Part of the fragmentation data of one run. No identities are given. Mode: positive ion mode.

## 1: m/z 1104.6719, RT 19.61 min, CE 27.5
91.9488; 100 | 91.9550; 70 | 90.9771; 62 | 158.9645; 55 | 476.6927; 41 | 810.9713; 38 | 225.7797; 33 | 142.8179; 32

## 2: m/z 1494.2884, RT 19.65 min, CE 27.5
771.6490; 100 | 772.6528; 99 | 745.6353; 58 | 746.6367; 43 | 489.3892; 13 | 490.3925; 10 | 467.4115; 9 | 543.4403; 7 | 518.4227; 7 | 571.4692; 6 | 549.4847; 6 | 517.4236; 6 | 521.4594; 5 | 1268.7671; 5 | 771.5171; 4 | 550.4833; 4 | 912.0926; 4 | 523.4737; 4 | 515.4055; 4 | 1190.6619; 4

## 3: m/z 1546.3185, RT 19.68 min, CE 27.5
823.6818; 100 | 797.6657; 36 | 771.6480; 17 | 745.6313; 12 | 541.4263; 9 | 543.4457; 7 | 521.4600; 7 | 519.4477; 5 | 517.4247; 5 | 623.5037; 4

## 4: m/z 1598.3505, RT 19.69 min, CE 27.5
823.6805; 100 | 824.6842; 96 | 797.6647; 83 | 798.6695; 64 | 541.4256; 21 | 850.7026; 15 | 519.4427; 12 | 849.6997; 11 | 542.4305; 9 | 521.4598; 8 | 623.5016; 8 | 543.4400; 8 | 517.4279; 8 | 798.8160; 6 | 824.8336; 6 | 1083.4752; 5 | 544.4465; 4

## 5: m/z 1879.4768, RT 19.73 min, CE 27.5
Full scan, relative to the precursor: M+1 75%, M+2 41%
975.7457; 100 | 925.7292; 56 | 976.7433; 45 | 926.7318; 20 | 645.4858; 15 | 671.5096; 11 | 647.5056; 11 | 1724.9216; 6 | 815.3438; 6 | 805.7653; 6 | 623.5170; 6 | 621.4896; 5 | 646.4791; 5 | 732.6279; 5 | 695.5042; 5 | 351.2278; 5 | 290.8174; 4 | 225.6436; 4

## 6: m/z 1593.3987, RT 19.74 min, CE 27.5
519.4456; 100 | 976.7665; 78 | 1534.3748; 78 | 575.5058; 70 | 520.4475; 66 | 495.4475; 64 | 642.4747; 63 | 249.9284; 62 | 345.9112; 58 | 210.2284; 51 | 192.9479; 50 | 187.1675; 44 | 150.2995; 37 | 123.8102; 34 | 116.9449; 32

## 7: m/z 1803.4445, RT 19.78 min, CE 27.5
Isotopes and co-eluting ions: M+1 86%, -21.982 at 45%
975.7477; 100 | 925.7296; 60 | 976.7472; 50 | 899.7133; 49 | 900.7125; 35 | 926.7308; 35 | 949.7272; 25 | 671.5049; 22 | 849.7061; 19 | 645.4885; 18 | 647.5033; 17 | 950.7368; 16 | 623.5028; 12 | 595.4733; 12 | 621.4912; 12 | 938.1467; 9 | 329.1768; 6 | 143.0850; 5 | 227.9419; 5 | 143.9099; 5 | 153.2505; 5

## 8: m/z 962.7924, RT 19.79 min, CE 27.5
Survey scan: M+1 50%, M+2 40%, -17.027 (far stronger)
91.9487; 100 | 91.9550; 73 | 621.6365; 44 | 858.3430; 39 | 514.9158; 35 | 550.0068; 34

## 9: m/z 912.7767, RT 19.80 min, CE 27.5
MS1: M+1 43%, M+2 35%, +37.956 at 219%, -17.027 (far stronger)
91.9485; 100 | 91.9545; 66 | 765.4099; 41 | 113.0684; 35

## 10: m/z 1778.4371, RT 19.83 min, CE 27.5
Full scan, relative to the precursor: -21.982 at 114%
599.5057; 100 | 600.5091; 99 | 899.7132; 52 | 925.7281; 44 | 901.7292; 37 | 601.5121; 35 | 621.4884; 21 | 875.7061; 21 | 951.7343; 14 | 263.2378; 13 | 123.1168; 10 | 264.2411; 8 | 602.5192; 8 | 643.4759; 7 | 337.2737; 7 | 595.4696; 7 | 849.7056; 7 | 137.1326; 6 | 245.2274; 5 | 645.4839; 5 | 163.1481; 5 | 149.1326; 5 | 1532.0193; 5 | 623.4999; 5 | 135.1173; 4

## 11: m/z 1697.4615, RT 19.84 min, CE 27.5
599.5047; 100 | 573.4899; 39 | 600.5116; 32 | 547.4781; 27 | 263.2375; 20 | 1110.8774; 14 | 1645.9110; 14 | 760.3073; 12 | 123.1165; 12 | 1083.9874; 12 | 450.4648; 11 | 279.2578; 11 | 133.1014; 11 | 121.1008; 10 | 152.9116; 8 | 178.1563; 8 | 122.6115; 8 | 167.5399; 7

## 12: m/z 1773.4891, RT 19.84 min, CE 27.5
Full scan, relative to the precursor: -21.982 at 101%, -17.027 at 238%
599.5063; 100 | 575.5079; 29 | 573.4919; 20 | 549.4916; 18 | 1304.3446; 14 | 1440.1427; 11 | 547.4779; 11 | 649.5279; 10 | 133.1013; 9 | 163.1480; 8 | 261.5872; 7 | 149.1335; 7 | 341.8366; 6 | 135.1170; 6 | 175.1477; 5 | 132.9855; 5

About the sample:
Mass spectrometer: Thermo Q Exactive Orbitrap
Study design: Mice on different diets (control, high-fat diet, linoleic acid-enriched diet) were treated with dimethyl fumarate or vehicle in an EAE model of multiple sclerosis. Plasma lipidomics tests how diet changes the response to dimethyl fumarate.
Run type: pooled QC
Run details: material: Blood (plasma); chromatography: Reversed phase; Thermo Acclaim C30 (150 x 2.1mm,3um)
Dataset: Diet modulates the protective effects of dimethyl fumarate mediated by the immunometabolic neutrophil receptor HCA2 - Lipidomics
